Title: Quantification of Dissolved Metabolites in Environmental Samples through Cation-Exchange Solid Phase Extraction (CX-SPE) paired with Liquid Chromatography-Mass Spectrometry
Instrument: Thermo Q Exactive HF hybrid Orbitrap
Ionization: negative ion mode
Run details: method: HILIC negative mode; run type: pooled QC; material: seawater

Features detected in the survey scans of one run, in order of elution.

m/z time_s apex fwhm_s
73.016 6 2.0e5 4
144.991 7 3.5e5 6
121.029 7 3.1e5 16
112.003 7 2.8e5 4
62.984 7 2.7e5 4
74.024 7 2.3e5 6
115.014 7 2.3e5 6
120.019 7 2.3e5 6
180.989 7 2.3e5 6
89.023 7 2.2e5 8
138.030 7 2.2e5 4
165.041 7 2.1e5 3
84.950 7 2.1e5 3
123.019 7 2.1e5 4
162.982 7 2.0e5 4
140.046 7 1.9e5 4
129.019 7 1.9e5 5
129.030 7 1.8e5 5
101.023 7 1.8e5 17
94.994 7 1.7e5 4
118.992 7 1.7e5 4
119.035 7 1.5e5 7
150.030 7 1.4e5 7
122.024 7 1.4e5 5
130.930 7 1.2e5 3
166.014 7 1.1e5 12
171.103 7 1.1e5 6
103.039 7 9.4e4 8
121.003 7 7.1e4 7
127.039 7 6.7e4 37
214.081 8 3.1e5 22
102.019 8 2.9e5 6
149.046 8 2.9e5 24
71.013 8 2.9e5 13
328.017 8 2.9e5 5
172.998 8 2.9e5 3
67.029 8 2.6e5 29
125.035 8 2.5e5 6
113.035 8 2.4e5 21
165.019 8 2.0e5 13
127.050 8 1.6e5 8
138.019 8 1.6e5 13
175.995 8 1.5e5 3
352.998 8 1.4e5 3
212.131 8 1.4e5 5
146.024 8 1.4e5 53
112.040 8 1.4e5 4
115.039 8 1.3e5 19
129.055 8 1.2e5 38
111.937 8 1.1e5 3
135.019 8 9.0e4 7
159.031 8 8.7e4 6
195.906 9 3.2e5 6
116.025 9 3.1e5 9
161.046 9 2.1e5 11
155.036 9 1.3e5 7
239.106 9 1.2e5 4
187.098 9 8.6e4 31
170.046 9 6.6e4 4
251.106 9 6.4e4 5
126.066 9 6.4e4 5
96.969 9 6.3e4 15
173.083 10 3.6e5 9
135.067 10 3.4e5 28
162.078 10 3.1e5 17
198.079 10 2.7e5 17
89.014 10 2.6e5 6
119.061 10 2.5e5 5
200.094 10 2.4e5 7
183.067 10 2.3e5 6
119.024 10 2.3e5 6
202.074 10 2.3e5 5
225.090 10 2.3e5 4
184.063 10 2.2e5 17
160.051 10 2.2e5 10
216.089 10 2.2e5 7
210.079 10 2.1e5 4
173.046 10 2.1e5 19
174.078 10 2.1e5 7
156.056 10 1.9e5 4
158.072 10 1.7e5 6
158.047 10 1.7e5 8
174.067 10 1.7e5 4
188.094 10 1.7e5 7
160.062 10 1.7e5 20
146.035 10 1.7e5 19
204.089 10 1.5e5 6
115.029 10 1.5e5 4
228.089 10 1.4e5 17
169.052 10 1.4e5 8
117.045 10 1.4e5 6
203.094 10 1.3e5 5
224.094 10 1.3e5 4
211.074 10 1.3e5 4
176.083 10 1.2e5 4
142.040 10 1.2e5 8
230.105 10 1.2e5 6
212.019 10 1.2e5 12
237.090 10 1.2e5 5
201.089 10 1.1e5 4
147.031 10 1.1e5 6
149.083 10 1.1e5 8
143.034 10 1.1e5 89
187.074 10 9.7e4 4
193.073 10 8.9e4 16
199.062 10 8.6e4 5
146.055 10 8.3e4 16
226.074 10 8.3e4 14
242.105 10 8.2e4 4
158.035 10 7.4e4 23
93.020 10 7.1e4 14
215.094 10 6.6e4 7
192.089 10 6.0e4 22
103.029 10 6.0e4 12
96.044 10 5.9e4 20
197.083 10 5.9e4 6
182.047 10 5.9e4 19
180.078 10 5.7e4 17
144.020 10 5.4e4 6
64.006 10 5.2e4 8
232.084 10 5.1e4 13
181.052 10 4.1e4 8
169.834 11 4.9e4 9
158.008 12 3.3e5 66
212.877 12 8.0e4 12
211.277 12 7.1e4 20
167.836 12 4.7e4 7
126.904 12 4.1e4 39
421.170 12 3.8e4 9
281.249 13 5.8e4 65
239.113 13 4.5e4 79
227.581 14 5.0e4 6
66.017 15 5.4e4 37
61.010 15 4.6e4 16
326.188 16 5.4e4 13
379.139 16 4.3e4 67
312.173 16 4.0e4 18
226.109 17 1.3e5 85
164.057 17 5.2e4 26
85.003 17 4.9e4 12
137.054 17 4.1e4 13
217.073 17 3.9e4 11
134.072 18 2.6e5 23
61.017 18 1.9e5 9
104.024 18 1.5e5 25
94.029 18 1.4e5 22
148.062 18 1.1e5 15
227.105 18 9.7e4 17
218.105 18 6.6e4 12
164.066 18 5.9e4 21
252.101 18 5.4e4 10
222.078 18 4.8e4 19
83.043 18 4.4e4 18
189.078 19 3.2e5 17
188.939 19 1.1e5 37
93.045 19 7.8e4 23
179.094 19 7.0e4 10
240.101 19 6.0e4 9
178.054 19 6.0e4 20
227.573 19 5.8e4 6
223.074 19 5.8e4 28
157.012 19 5.3e4 82
119.048 19 4.9e4 10
147.019 19 4.6e4 21
149.054 19 4.3e4 22
199.082 19 4.2e4 6
160.070 19 4.0e4 15
61.996 20 3.3e5 17
100.985 20 3.0e5 255
167.053 20 1.4e5 15
220.084 20 4.2e4 17
269.117 20 3.9e4 7
108.039 21 1.2e5 15
200.058 21 9.2e4 9
156.066 21 7.5e4 81
140.071 21 7.5e4 77
214.110 21 6.3e4 19
151.070 21 6.3e4 13
151.051 21 5.8e4 23
175.098 21 5.5e4 29
172.070 21 5.4e4 11
253.085 21 4.9e4 11
217.084 21 4.8e4 20
111.937 21 4.4e4 36
188.083 21 4.2e4 8
96.976 22 3.2e5 17
145.983 22 5.5e4 19
239.093 22 4.6e4 69
123.067 23 2.6e5 15
153.066 23 4.7e4 35
241.997 23 4.4e4 8
382.208 23 4.3e4 25
285.272 23 4.1e4 13
228.932 24 4.9e4 33
97.003 24 4.4e4 16
122.967 25 1.8e5 112
162.960 25 6.8e4 81
117.091 25 5.3e4 61
96.976 26 2.9e5 4
167.053 26 1.4e5 20
93.028 27 4.5e4 28
217.073 27 4.5e4 5
195.067 27 4.3e4 28
131.061 27 4.2e4 4
272.019 28 1.9e5 86
248.055 28 1.1e5 83
242.177 29 1.3e5 85
166.957 29 8.7e4 41
61.997 30 2.4e5 5
128.035 30 9.9e4 63
94.040 30 9.6e4 11
144.975 31 5.5e4 60
227.558 31 4.7e4 8
227.058 31 4.1e4 15
78.918 31 4.0e4 27
125.899 32 5.3e4 31
229.063 33 8.2e4 82
139.975 33 4.7e4 33
183.004 34 4.1e4 60
158.055 34 4.1e4 6
61.001 35 2.7e5 6
212.020 35 5.1e4 8
250.145 36 5.1e4 13
126.934 36 3.9e4 15
198.954 37 5.0e4 44
151.039 37 4.1e4 37
96.976 38 3.3e5 6
227.549 38 3.9e4 6
257.240 39 4.8e4 76
188.083 39 4.1e4 13
170.101 42 4.0e4 29
61.009 42 4.0e4 16
227.544 43 4.3e4 8
61.017 44 1.5e5 7
167.053 46 1.2e5 6
117.055 47 4.3e4 71
96.976 48 3.1e5 10
312.012 49 8.8e4 79
420.171 49 5.5e4 26
227.538 49 5.3e4 7
326.188 49 4.6e4 8
135.045 50 3.9e4 14
129.030 50 3.8e4 9
61.001 51 3.3e5 6
167.053 51 1.5e5 14
84.019 51 1.1e5 10
137.046 51 1.0e5 4
205.073 51 7.4e4 9
66.017 51 5.3e4 14
94.004 51 5.0e4 7
151.070 51 4.4e4 15
83.043 51 3.8e4 12
113.060 53 6.2e4 74
419.187 53 4.7e4 37
208.935 54 6.8e4 38
168.030 54 4.1e4 22
96.976 59 3.0e5 4
253.121 59 3.7e4 21
195.067 61 3.8e4 4
184.109 62 8.1e4 84
215.069 62 4.0e4 32
199.098 62 5.3e4 43
119.044 62 4.5e4 26
254.105 62 4.4e4 56
632.258 62 4.3e4 42
312.173 62 4.2e4 32
227.526 62 3.9e4 7
94.004 64 4.7e4 13
189.089 65 7.4e4 27
179.094 65 5.6e4 15
217.084 65 4.5e4 37
160.070 65 4.2e4 52
177.041 65 4.2e4 7
188.083 65 3.8e4 24
66.017 66 3.7e4 5
180.078 67 4.2e4 55
227.522 67 4.1e4 5
129.030 67 3.8e4 24
240.089 68 4.8e4 65
167.053 69 1.3e5 9
164.057 69 4.3e4 48
143.915 69 4.1e4 14
386.183 70 3.7e4 57
240.101 71 4.6e4 43
226.074 71 4.4e4 49
108.032 71 4.1e4 12
185.154 71 4.0e4 51
227.520 71 3.7e4 8
158.055 72 4.5e4 31
116.959 72 4.2e4 19
269.117 72 3.7e4 25
104.024 75 1.7e5 5
167.053 75 1.4e5 12
84.044 75 9.9e4 6
97.003 75 5.2e4 7
94.004 75 5.2e4 12
227.514 75 4.9e4 11
64.006 75 4.4e4 7
115.014 75 4.3e4 8
96.019 75 3.7e4 21
168.077 75 3.7e4 10
123.067 76 2.6e5 5
109.051 76 1.1e5 7
187.073 76 8.8e4 8
147.031 76 8.3e4 9
238.128 76 7.7e4 78
215.105 76 6.3e4 24
138.030 76 5.9e4 29
119.036 76 5.7e4 22
172.051 76 5.6e4 23
266.117 76 5.4e4 14
158.035 76 5.2e4 54
154.062 76 4.9e4 41
187.081 76 4.9e4 22
182.047 76 4.6e4 34
61.004 76 4.5e4 14
124.059 76 4.4e4 5
148.070 76 4.2e4 25
93.019 76 4.2e4 27
213.090 77 1.2e5 26
134.865 77 5.9e4 83
132.020 77 4.4e4 23
337.907 78 1.0e5 83
173.957 78 4.3e4 39
339.905 78 5.1e4 49
123.901 79 1.0e5 81
297.154 79 9.4e4 41
312.173 79 5.8e4 13
225.077 79 5.6e4 81
173.035 79 3.9e4 14
94.040 80 1.1e5 4
93.028 80 5.0e4 17
232.084 81 4.3e4 9
82.960 81 3.7e4 18
207.050 82 4.1e4 44
449.144 82 3.8e4 9
96.976 83 3.3e5 4
265.149 83 1.0e5 14
256.022 83 9.4e4 7
379.069 83 7.3e4 8
334.182 83 6.3e4 8
265.158 83 4.2e4 42
298.131 83 3.7e4 6
252.088 84 2.8e5 7
393.082 84 5.3e4 9
236.031 84 4.0e4 7
251.097 85 1.7e5 6
131.061 85 6.1e4 16
252.101 85 5.7e4 30
421.113 86 2.0e5 9
167.053 86 1.4e5 6
225.052 86 7.6e4 7
239.031 86 7.4e4 7
309.172 86 3.9e4 7
207.139 87 1.8e5 8
149.027 87 1.4e5 7
247.138 87 1.4e5 7
168.989 87 1.3e5 6
239.129 87 1.2e5 9
351.038 87 9.8e4 8
298.073 87 9.4e4 6
245.119 87 9.0e4 8
212.979 87 7.8e4 4
221.155 87 7.5e4 12
223.134 87 6.6e4 6
241.072 87 5.2e4 11
306.114 87 5.2e4 6
255.070 87 5.1e4 7
208.000 87 4.9e4 7
249.114 87 4.9e4 5
236.106 87 4.5e4 5
341.141 87 4.3e4 7
224.057 88 3.4e5 6
227.990 88 3.1e5 7
281.119 88 1.7e5 8
195.139 88 8.4e4 8
169.062 88 6.6e4 4
241.145 88 6.4e4 7
219.139 88 5.6e4 8
228.205 88 4.1e4 63
393.010 88 4.0e4 79
255.027 89 3.5e5 7
247.098 89 1.6e5 11
269.140 89 1.2e5 6
226.995 89 1.1e5 7
301.145 89 1.0e5 7
229.018 89 1.0e5 6
295.099 89 8.2e4 4
133.065 89 7.8e4 53
235.061 89 6.9e4 5
273.077 89 6.1e4 5
208.147 89 5.8e4 5
317.105 89 4.3e4 6
277.145 90 1.7e5 7
191.046 90 8.5e4 7
291.161 90 4.1e4 8
79.956 91 2.3e5 45
237.093 91 1.8e5 5
279.123 91 1.0e5 4
281.083 91 7.7e4 7
